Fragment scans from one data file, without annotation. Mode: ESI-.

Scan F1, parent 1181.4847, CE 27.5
strong (>30%): 608.2261
medium (5-30%): 87.0133 179.2041 191.1892 204.1633 322.6513 937.3168

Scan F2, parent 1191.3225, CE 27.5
strong (>30%): 297.0405 327.0874 407.0443
medium (5-30%): 226.0272 269.0456 312.0641
weak (<5%): 117.0345 154.0425 178.9987 254.0222

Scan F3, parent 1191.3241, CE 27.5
strong (>30%): 297.0405 327.0874 407.0443
medium (5-30%): 226.0271 269.0456 312.0641
weak (<5%): 117.0346 154.0425 178.9987 254.0221

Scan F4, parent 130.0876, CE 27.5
strong (>30%): 130.0875
weak (<5%): 68.7718 69.5891 69.5929 88.0406 90.3904 98.2184

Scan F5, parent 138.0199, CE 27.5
strong (>30%): 108.0218 138.0198
weak (<5%): 109.0252

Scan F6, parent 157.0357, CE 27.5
strong (>30%): 59.0138
medium (5-30%): 114.9889
weak (<5%): 79.9574 115.0253 117.0045

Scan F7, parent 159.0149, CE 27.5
strong (>30%): 59.0139
medium (5-30%): 116.9288 117.0046 117.9555
weak (<5%): 60.0173 73.0295 99.9260 114.9495 115.0252 159.0156

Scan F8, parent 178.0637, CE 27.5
strong (>30%): 135.0454 163.0403
medium (5-30%): 164.0437
weak (<5%): 107.0504 136.0488 178.0636

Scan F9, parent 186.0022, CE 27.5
strong (>30%): 61.9883
weak (<5%): 101.0244

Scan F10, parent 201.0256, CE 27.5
strong (>30%): 59.0138
medium (5-30%): 157.0357 201.0255

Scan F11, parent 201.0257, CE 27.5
strong (>30%): 59.0138
medium (5-30%): 157.0358 201.0256
weak (<5%): 159.0152

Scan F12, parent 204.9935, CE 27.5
strong (>30%): 57.9757
medium (5-30%): 110.9411
weak (<5%): 59.0136 133.0298 161.0253

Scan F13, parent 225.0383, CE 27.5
strong (>30%): 101.0245
medium (5-30%): 57.0345

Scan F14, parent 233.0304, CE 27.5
strong (>30%): 78.9591 96.9602 96.9697
medium (5-30%): 59.0138 145.0089
weak (<5%): 71.0138 74.0247 87.0564 99.0090 99.0565 173.0575 188.9991

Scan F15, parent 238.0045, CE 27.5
strong (>30%): 147.0453 164.0717
medium (5-30%): 72.0090 78.9590 178.0510
weak (<5%): 59.0138 87.0086 91.0554 114.0561 138.0563 165.0755

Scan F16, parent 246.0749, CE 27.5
strong (>30%): 147.0454 164.0718
medium (5-30%): 72.0091
weak (<5%): 59.0139 103.9203 165.0753 246.0748

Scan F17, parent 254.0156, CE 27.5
strong (>30%): 61.9884
medium (5-30%): 78.9592
weak (<5%): 158.0732 196.1177

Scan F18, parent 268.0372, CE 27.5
strong (>30%): 163.0039 268.0378
medium (5-30%): 65.0033 110.0011 139.0555 165.9909 184.0531 211.0401 239.0349
weak (<5%): 95.0139 119.0141 135.0089 196.0533 198.0323

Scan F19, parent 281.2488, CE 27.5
strong (>30%): 281.2488
weak (<5%): 66.9160 129.9675

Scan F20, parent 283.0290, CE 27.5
strong (>30%): 59.0138 201.0257
medium (5-30%): 78.9591 200.9557
weak (<5%): 71.0138 89.0245 101.0246 157.0360 159.0153 202.0274

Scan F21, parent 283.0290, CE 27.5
strong (>30%): 59.0139 201.0257 268.0378
medium (5-30%): 61.9884 112.9232 139.9424 140.9183 140.9434 141.9998 154.9339 157.0358 163.0040 181.9529 184.0105

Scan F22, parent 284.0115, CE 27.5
strong (>30%): 141.9998 184.0103 284.0115
medium (5-30%): 143.0007
weak (<5%): 59.0138 61.9883 99.9893

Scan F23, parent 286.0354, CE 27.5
strong (>30%): 126.0118 224.0234
medium (5-30%): 61.0044 180.0335 242.0453
weak (<5%): 65.0033 67.0302 111.9959 127.0151 144.0571 145.0875 165.0098 166.0176

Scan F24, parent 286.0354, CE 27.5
strong (>30%): 126.0118 224.0234
medium (5-30%): 61.0044 180.0335 242.0453
weak (<5%): 65.0033 67.0302 111.9959 127.0151 144.0571 145.0875 165.0098 166.0176

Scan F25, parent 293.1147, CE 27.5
strong (>30%): 59.0139 127.0515 147.0454 164.0718 275.1041
medium (5-30%): 71.0138 72.0092 89.0245 91.0555 101.0246 101.0722 109.0409 113.0246 119.0353

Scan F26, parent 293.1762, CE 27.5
strong (>30%): 220.1470 221.1548 236.1056
medium (5-30%): 71.0139 177.0923 192.1158 205.1234 222.1582 293.1761
weak (<5%): 237.1095

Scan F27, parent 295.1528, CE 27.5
strong (>30%): 213.1499
medium (5-30%): 59.0139 96.9602 117.0348 183.1392 195.1393 295.1544
weak (<5%): 175.0397 214.1531 223.1318 235.1316

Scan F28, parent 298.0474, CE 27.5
strong (>30%): 164.9831 283.0251 298.0484
medium (5-30%): 65.0033 110.0011 117.0347 136.9882 183.0452 185.0245 211.0403 255.0302 284.0292
weak (<5%): 82.0061 96.9932

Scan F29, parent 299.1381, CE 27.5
strong (>30%): 130.0875
weak (<5%): 131.0912

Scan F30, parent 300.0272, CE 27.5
strong (>30%): 300.0275
medium (5-30%): 65.0033 110.0011 133.0296 136.9881 199.0401 201.0195
weak (<5%): 134.0378 165.9908 216.0427 227.0350 228.0427 243.0297 283.0248

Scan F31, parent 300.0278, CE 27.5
strong (>30%): 300.0278
medium (5-30%): 65.0033 133.0296 136.9883 199.0404 201.0196 285.0363
weak (<5%): 110.0011 134.0381 165.9911 200.0472 216.0425 227.0354 228.0426

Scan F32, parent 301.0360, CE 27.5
strong (>30%): 301.0326
medium (5-30%): 65.0033 66.0066 136.9882 255.0300 257.0456 283.0250
weak (<5%): 107.0139 133.0298 137.9915 151.0039 202.0231 227.0350 284.0312

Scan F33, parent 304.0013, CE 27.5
strong (>30%): 61.9884
medium (5-30%): 59.0138 160.0163 161.0121 161.9897 304.0013
weak (<5%): 60.0172 159.0150 161.9630 162.0155 162.9653 202.0270 203.0232 204.0000

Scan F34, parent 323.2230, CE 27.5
strong (>30%): 265.1479 305.2123
medium (5-30%): 96.9602 197.0283 198.0354 306.2164 323.2228
weak (<5%): 79.9577 165.1285 183.0125 251.0740 261.2232 266.1509 293.1229

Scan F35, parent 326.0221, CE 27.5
strong (>30%): 184.0103
medium (5-30%): 61.9884 185.0118
weak (<5%): 140.0204 181.9531 183.9498

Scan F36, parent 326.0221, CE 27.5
strong (>30%): 184.0103
medium (5-30%): 59.0139 185.0124
weak (<5%): 71.0137 85.0296 124.0074 136.0167 140.0211 151.0403

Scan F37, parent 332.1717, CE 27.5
strong (>30%): 117.0349 197.0614 213.0565 225.0554 241.0504 269.0463
medium (5-30%): 51.9413 247.7888 289.9901

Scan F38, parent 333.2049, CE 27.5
strong (>30%): 222.0874
medium (5-30%): 71.0139 165.0170 333.2049
weak (<5%): 125.9936 223.0909 236.1019 254.0769

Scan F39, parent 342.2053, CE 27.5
strong (>30%): 65.0033 257.0452
medium (5-30%): 61.9882 71.0260 135.0455 136.9887 137.0247 145.0661 161.0242 213.0552 253.1270 258.0499 267.0302 342.2036

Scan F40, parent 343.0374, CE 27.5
strong (>30%): 59.0138 201.0256
medium (5-30%): 157.0357 202.0276
weak (<5%): 183.0148 343.0366

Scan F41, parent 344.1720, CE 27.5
strong (>30%): 56.9012 57.4345 61.5960 69.6306 69.6344 70.3312 82.7097 111.8210 173.2796 277.2059

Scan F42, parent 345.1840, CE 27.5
strong (>30%): 123.0090 301.1447
medium (5-30%): 124.0168 135.0455 151.0401 171.1019 189.1290 229.1593 257.1558 273.1507 283.1331 309.2051 317.1763 327.1605

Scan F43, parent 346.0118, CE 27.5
strong (>30%): 59.0138 61.9883 204.0001
medium (5-30%): 202.0273 203.0230 204.0267
weak (<5%): 60.0171 78.9592 201.0258 205.0017

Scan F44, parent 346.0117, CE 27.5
strong (>30%): 59.0138 61.9883 204.0006
medium (5-30%): 60.0172 201.0256 202.0272 203.0230 204.0280
weak (<5%): 159.0330 205.0017

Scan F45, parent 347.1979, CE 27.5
strong (>30%): 103.9663 119.1421 144.9047 164.9843 231.0294 231.1404 236.0874

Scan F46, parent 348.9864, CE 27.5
strong (>30%): 61.9883 206.9745
weak (<5%): 205.0014 205.9970 207.9756

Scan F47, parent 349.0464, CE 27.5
strong (>30%): 125.0011
medium (5-30%): 59.0138 78.9591 134.0377 193.0509 218.9831
weak (<5%): 62.9642 93.0346 137.0246

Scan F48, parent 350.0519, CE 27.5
strong (>30%): 61.9883
weak (<5%): 135.0452 270.0484

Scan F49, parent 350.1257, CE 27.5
strong (>30%): 96.9602 265.1481
medium (5-30%): 61.9883 266.1522 350.1264
weak (<5%): 79.9575 311.1688

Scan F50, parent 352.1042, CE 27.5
strong (>30%): 59.0139 73.0296 146.0249 147.0328 160.0406 352.1020
medium (5-30%): 71.0139 101.0245 127.0766 128.0799 132.0457 144.0457 202.0514 214.0511

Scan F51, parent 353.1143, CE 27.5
strong (>30%): 72.9931 81.0459 133.0409 161.0356 201.0672 229.0622 247.0729
medium (5-30%): 59.0138 67.0302 97.0296 139.0405 159.0564 177.0676 219.0778

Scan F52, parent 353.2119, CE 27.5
strong (>30%): 96.9602 163.1130 177.0922 353.2091
medium (5-30%): 79.9574 164.1164
weak (<5%): 122.9761 178.0958

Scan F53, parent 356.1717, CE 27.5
strong (>30%): 61.9883 119.0506 120.0539 165.0562 166.0596
medium (5-30%): 87.9552 110.0014 121.0297 135.0458 139.0768 145.0298 146.0327 236.0634 286.1171

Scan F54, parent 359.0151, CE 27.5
strong (>30%): 59.0138 217.0031
medium (5-30%): 174.9926 201.0257 359.0165
weak (<5%): 132.9823 157.0356 202.0275 218.0063 317.0073

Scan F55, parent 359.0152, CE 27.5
strong (>30%): 59.0138 217.0032
medium (5-30%): 61.9883 174.9926 197.0458 201.0257
weak (<5%): 123.0091 134.0478 138.0323 153.0561 157.0356 182.0224 218.0065 359.0143

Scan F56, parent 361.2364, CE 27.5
strong (>30%): 279.2331
medium (5-30%): 59.0138 280.2365 361.2360

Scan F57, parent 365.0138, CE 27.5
strong (>30%): 165.0195 283.0614 285.0673
medium (5-30%): 65.0033 97.0296 166.0228 167.0242 268.0378 270.0434 284.0647 365.0181
weak (<5%): 240.0429 285.0405 286.0696

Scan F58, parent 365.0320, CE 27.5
strong (>30%): 59.0138 201.0257
medium (5-30%): 78.9591 157.0359 200.9561 202.0271 282.9587
weak (<5%): 71.0139 101.0248 141.0171 159.0151 167.0352 283.0280 285.0399

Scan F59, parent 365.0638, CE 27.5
strong (>30%): 268.0378 283.0615
medium (5-30%): 85.0296 163.0040 269.0412 270.0774 280.0616 284.0647 285.0405
weak (<5%): 110.0009 184.0526 242.0827 267.0300 365.0652

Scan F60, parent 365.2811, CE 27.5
strong (>30%): 285.0396 325.1830 347.2602
medium (5-30%): 59.0139 144.0921 151.8554 199.1333

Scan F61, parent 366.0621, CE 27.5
strong (>30%): 234.0045 261.9995 366.0621
medium (5-30%): 65.9985 119.0014 174.9912 190.0148 218.0096 263.0023
weak (<5%): 146.0250 146.9967 218.9810 250.0512 334.0359

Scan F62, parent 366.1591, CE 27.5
strong (>30%): 59.0139

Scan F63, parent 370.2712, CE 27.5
strong (>30%): 59.0138 269.0455
medium (5-30%): 65.0033 110.0011 136.9883 164.9830 165.9910 241.0510 243.0661 270.0513 271.0611
weak (<5%): 82.0299 96.9933 152.0115

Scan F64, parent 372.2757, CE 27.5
strong (>30%): 50.9331 74.0322 136.1821 138.0803 154.9687 280.3293

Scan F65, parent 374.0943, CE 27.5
strong (>30%): 61.9883

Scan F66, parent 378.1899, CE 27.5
strong (>30%): 61.9883
weak (<5%): 378.1868

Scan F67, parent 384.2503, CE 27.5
strong (>30%): 59.0139
medium (5-30%): 119.0504
weak (<5%): 109.0298 112.0042 125.0245 177.0195 189.0555 220.0254 247.0614 252.1718

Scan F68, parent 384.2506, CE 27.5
strong (>30%): 59.0138
weak (<5%): 205.0510 247.0619 252.1724

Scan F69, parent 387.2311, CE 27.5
strong (>30%): 59.0139 61.9883 103.9602 131.0120 131.0417 131.0524 164.9827 167.0498

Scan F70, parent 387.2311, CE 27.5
strong (>30%): 118.0437 136.9973 185.0893 327.1804 381.8653

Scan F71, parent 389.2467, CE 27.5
strong (>30%): 104.1235 108.9802 142.1437 325.1808 336.7296 351.7861

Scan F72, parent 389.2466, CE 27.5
strong (>30%): 70.9171 96.9604 125.0851 175.1655 176.9683 221.1809 269.0449
medium (5-30%): 53.9884

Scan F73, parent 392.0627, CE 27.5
strong (>30%): 59.0139 61.9883 283.0255 299.0199 313.0705 329.0667
medium (5-30%): 119.0496 298.0475 314.0439 369.1354

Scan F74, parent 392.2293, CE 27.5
strong (>30%): 61.9884 283.0253 313.0722
medium (5-30%): 99.0240 298.0495

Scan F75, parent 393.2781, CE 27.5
strong (>30%): 86.9248 189.7708 190.2430 217.8617

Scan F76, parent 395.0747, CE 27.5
strong (>30%): 283.0251 298.0482 313.0720
medium (5-30%): 136.9882 164.9830 255.0299 284.0283 314.0752 315.0496
weak (<5%): 65.0032 300.0273 323.0752 365.0158 380.0405

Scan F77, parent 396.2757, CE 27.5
strong (>30%): 96.9602
medium (5-30%): 79.9574 122.9757
weak (<5%): 94.9813 95.9522 339.1989

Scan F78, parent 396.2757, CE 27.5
strong (>30%): 96.9602
medium (5-30%): 79.9573 122.9759 183.0124 339.2003
weak (<5%): 64.9698 70.9244 73.0012 95.9522 198.8003 346.2460 364.2587

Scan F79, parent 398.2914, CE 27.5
strong (>30%): 66.9590 119.9728 242.9809 247.2072 252.8427 345.3180 371.1346

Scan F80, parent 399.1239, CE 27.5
strong (>30%): 329.9596 399.1237
medium (5-30%): 157.0660 183.0175 185.0609 189.9908 227.0718 249.9586 270.0775 277.9534
weak (<5%): 65.0033 267.0664 269.0456 295.0605

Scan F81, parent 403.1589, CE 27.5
strong (>30%): 343.1374 403.1588
medium (5-30%): 260.0517 344.1406
weak (<5%): 59.0137 81.0347 83.0504 99.0453 285.2231 311.1103 313.0900 327.1063 328.1122 343.0933

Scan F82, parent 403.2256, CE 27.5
strong (>30%): 87.0452 319.1381
medium (5-30%): 61.9883 67.9323 96.9602 121.0292 187.1214 236.2497 240.7413 261.0598 283.1385 289.0912 387.2036

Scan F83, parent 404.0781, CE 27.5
strong (>30%): 283.0250 404.0778
medium (5-30%): 117.0347 163.0039 227.0356 255.0301 284.0282 298.0481 389.0550
weak (<5%): 135.0089 164.9832 183.0454 211.0402 297.0405

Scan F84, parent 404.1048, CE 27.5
strong (>30%): 61.9883

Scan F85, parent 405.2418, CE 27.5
strong (>30%): 59.0136 79.9576 96.9229 96.9601

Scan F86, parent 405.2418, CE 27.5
strong (>30%): 69.9268 69.9304 116.9288 265.1487 323.1689
medium (5-30%): 61.9883 96.9601 194.1663 310.7765

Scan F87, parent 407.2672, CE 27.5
strong (>30%): 129.0420 277.2177 325.1847
medium (5-30%): 78.9591 85.0408 152.9962 171.0071 183.0126 326.1884 339.2008
weak (<5%): 96.9699 128.0629 184.0189 197.0275

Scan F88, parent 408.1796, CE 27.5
strong (>30%): 61.9884 116.9288
medium (5-30%): 96.9219 99.9261 100.9338 115.9210 205.1592 269.0718 271.9669

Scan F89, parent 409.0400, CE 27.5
strong (>30%): 297.0405 299.0464 327.0875 329.0944
medium (5-30%): 117.0344 154.0427 226.0275 228.0327 254.0219 269.0457 298.0441 312.0647 328.0908 409.0444

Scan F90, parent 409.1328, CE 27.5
strong (>30%): 99.9259 100.9337 115.9209 116.9287 409.1326
medium (5-30%): 61.9883 117.9290 373.1114 391.1227
weak (<5%): 84.9387 156.9232 225.0221 255.0331 374.1156

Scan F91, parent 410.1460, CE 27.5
strong (>30%): 69.0727 69.0769 163.0762
medium (5-30%): 71.0585 71.9589 157.8235 394.3099

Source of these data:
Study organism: Scutellaria barbata
Acquired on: Q Exactive
Data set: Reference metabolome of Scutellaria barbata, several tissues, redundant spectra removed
